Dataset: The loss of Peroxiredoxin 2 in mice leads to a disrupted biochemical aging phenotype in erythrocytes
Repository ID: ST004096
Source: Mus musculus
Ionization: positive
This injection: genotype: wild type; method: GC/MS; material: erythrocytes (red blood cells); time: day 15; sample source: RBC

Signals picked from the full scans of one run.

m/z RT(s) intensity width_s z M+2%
192.1 978 1.1e5 6 - -
69.0 978 6.3e4 1 - -
211.1 978 7.5e4 1 - -
222.2 979 6.7e4 2 - -
220.4 979 7.4e4 2 - -
328.0 979 6.6e4 2 - -
339.1 979 6.4e4 2 - -
279.8 979 8.4e4 2 - -
251.1 979 7.2e4 2 - -
326.3 979 7.0e4 1 - -
206.3 980 2.5e5 2 - -
176.7 980 6.4e4 2 - -
163.1 980 8.9e4 1 - -
146.1 980 7.9e4 4 - -
401.1 980 6.1e4 2 - -
146.7 981 2.6e5 1 - -
417.4 981 6.0e4 3 - -
96.1 981 2.3e5 4 - -
265.1 982 1.5e5 5 - -
132.3 982 1.1e5 2 - -
431.1 982 7.7e4 2 - -
429.2 982 1.7e5 6 - -
279.7 982 1.1e5 3 - -
359.1 982 6.7e4 1 - -
355.3 982 1.3e5 2 - -
103.1 982 7.6e4 3 - -
195.2 982 6.9e4 2 - -
95.2 982 1.5e5 2 - -
78.0 982 8.7e4 3 - -
69.2 982 7.3e4 3 - -
72.3 983 2.7e5 4 - -
309.6 983 1.3e5 1 - -
55.1 983 1.3e5 2 - -
324.5 983 8.7e4 6 - -
128.5 983 8.3e4 3 - -
96.8 983 7.5e4 3 - -
130.1 983 6.1e4 2 - -
129.2 983 2.1e5 2 - -
266.7 983 1.2e5 2 - -
326.6 983 6.9e4 1 - -
67.0 983 6.7e4 2 - -
83.2 983 6.5e4 1 - -
75.0 983 2.5e5 5 - -
280.4 983 1.6e5 4 - -
251.0 983 7.7e4 1 - -
222.1 984 8.2e4 1 - -
310.8 984 9.0e4 1 - -
415.0 984 8.7e4 2 - -
190.6 984 8.4e4 2 - -
309.5 984 7.2e4 2 - -
77.1 985 7.4e4 7 - -
210.2 985 6.3e4 6 - -
117.2 985 7.0e4 6 - -
269.1 985 6.3e4 1 - -
284.1 985 7.0e4 2 - -
356.1 985 6.5e4 3 - -
204.9 985 6.4e4 1 - -
96.5 986 1.7e5 1 - -
205.5 986 1.5e5 4 - -
249.1 986 1.1e5 3 - -
190.2 986 7.5e4 2 - -
339.3 986 6.4e4 1 - -
193.1 986 2.6e5 12 - -
204.0 986 8.6e4 3 - -
95.8 986 1.8e5 1 - -
401.1 986 7.5e4 3 - -
119.2 987 6.5e4 2 - -
357.1 987 6.7e4 3 - -
253.1 987 6.7e4 7 - -
430.2 987 8.2e4 5 - -
354.6 987 7.7e4 1 - -
203.2 987 7.1e4 2 - -
205.3 988 1.5e5 7 - -
327.1 988 1.4e5 5 - -
177.0 988 1.1e5 2 1 -
71.2 988 6.1e4 2 - -
131.2 988 6.3e4 3 - -
146.1 988 1.1e5 4 - -
280.6 989 2.0e5 3 - -
355.2 989 1.5e5 4 - -
204.5 989 1.0e5 2 - -
71.6 989 6.5e4 3 - -
119.0 990 8.3e4 2 - -
149.1 990 7.7e4 2 - -
178.1 990 6.1e4 2 - -
355.3 990 1.0e5 3 - -
265.7 991 7.8e4 3 - -
431.0 991 6.6e4 3 1 -
340.6 991 1.7e5 1 - -
327.1 991 1.6e5 3 - -
279.4 991 9.5e4 2 - -
148.1 991 1.6e5 4 - -
328.1 992 9.8e4 2 - -
205.9 992 2.0e5 4 - -
248.7 992 6.4e4 2 - -
324.2 992 6.1e4 2 - -
325.9 992 6.9e4 2 - -
95.4 992 8.8e4 3 - -
222.2 993 7.1e4 5 - -
134.9 993 6.4e4 2 - -
268.1 993 6.3e4 2 - -
355.1 993 1.4e5 2 - -
264.9 993 1.4e5 3 - -
146.6 993 1.5e5 1 - -
189.2 993 6.9e4 2 - -
194.1 993 6.1e4 2 - -
146.0 994 8.4e4 1 - -
340.3 994 8.1e4 3 - -
190.2 994 6.7e4 5 - -
416.2 994 6.2e4 2 - -
326.0 994 8.6e4 6 - -
204.2 994 7.6e4 4 - -
431.4 994 7.3e4 2 - -
280.2 994 1.2e5 2 - -
356.3 994 1.0e5 1 - -
339.3 994 7.4e4 1 - -
295.1 994 6.9e4 1 - -
195.1 994 6.9e4 1 - -
268.1 995 6.4e4 1 - -
415.4 995 8.2e4 4 - -
163.1 995 6.2e4 3 - -
279.8 996 7.6e4 5 - -
249.0 996 1.1e5 2 - -
135.1 996 9.5e4 6 - -
132.3 997 7.1e4 3 - -
220.6 997 1.1e5 1 - -
354.6 997 6.4e4 2 - -
203.2 997 6.2e4 2 - -
328.1 997 6.1e4 4 - -
326.3 997 8.5e4 1 - -
192.2 997 1.2e5 3 - -
149.1 997 8.9e4 4 - -
279.3 997 7.4e4 2 - -
195.2 998 6.9e4 2 - -
265.1 998 1.4e5 11 - -
345.2 998 6.5e4 1 - -
222.2 998 6.5e4 3 - -
251.1 998 6.5e4 3 - -
119.3 998 6.0e4 1 - -
176.8 999 8.8e4 1 - -
115.2 999 6.4e4 1 - -
253.1 999 6.3e4 4 - -
267.1 999 1.7e5 3 - -
205.0 999 1.5e5 4 - -
105.0 999 7.5e4 2 - -
55.2 1000 8.8e4 2 - -
163.1 1000 6.3e4 2 - -
165.0 1000 7.2e4 2 - -
95.3 1000 6.7e4 2 - -
415.1 1000 9.7e4 2 - -
204.0 1000 7.1e4 3 - -
205.4 1001 1.8e5 6 - -
177.2 1001 7.0e4 3 - -
342.1 1001 1.8e5 8 - -
342.9 1001 9.2e4 5 1 -
162.8 1001 6.3e4 2 - -
96.9 1002 7.7e4 3 - -
119.0 1002 1.1e5 2 - -
135.2 1002 7.1e4 1 - -
195.1 1002 6.9e4 1 - -
210.1 1003 8.6e4 2 - -
133.8 1003 6.8e4 3 - -
252.8 1003 7.8e4 2 - -
145.2 1004 6.1e4 5 - -
221.2 1004 2.0e5 3 - -
205.0 1004 1.2e5 3 - -
95.1 1004 7.5e4 1 - -
429.4 1004 1.2e5 1 - -
328.0 1004 6.9e4 2 - -
415.3 1004 6.8e4 2 - -
265.4 1004 9.4e4 1 - -
355.9 1005 9.6e4 1 - -
401.0 1005 6.7e4 1 - -
176.9 1005 8.7e4 2 - -
253.1 1005 6.9e4 3 - -
177.1 1005 1.2e5 4 - -
102.9 1005 7.6e4 1 - -
203.2 1005 7.6e4 6 - -
357.2 1005 7.2e4 2 - -
97.1 1005 6.1e4 4 - -
146.2 1006 1.0e5 4 - -
415.1 1006 1.0e5 3 1 -
328.1 1006 6.1e4 2 - -
55.1 1006 6.7e4 2 - -
280.3 1007 1.4e5 2 - -
149.1 1007 1.0e5 2 - -
430.1 1007 9.6e4 4 - -
343.1 1007 1.1e5 2 - -
135.3 1007 7.8e4 2 - -
78.1 1007 6.1e4 2 - -
131.0 1008 8.1e4 2 - -
203.9 1008 7.6e4 6 - -
428.7 1008 7.2e4 2 - -
96.8 1008 7.1e4 4 - -
205.2 1008 1.8e5 3 - -
119.1 1008 1.2e5 2 - -
324.8 1008 1.7e5 2 - -
59.2 1008 1.2e5 4 - -
72.4 1008 2.9e5 1 - -
329.1 1008 6.4e4 3 - -
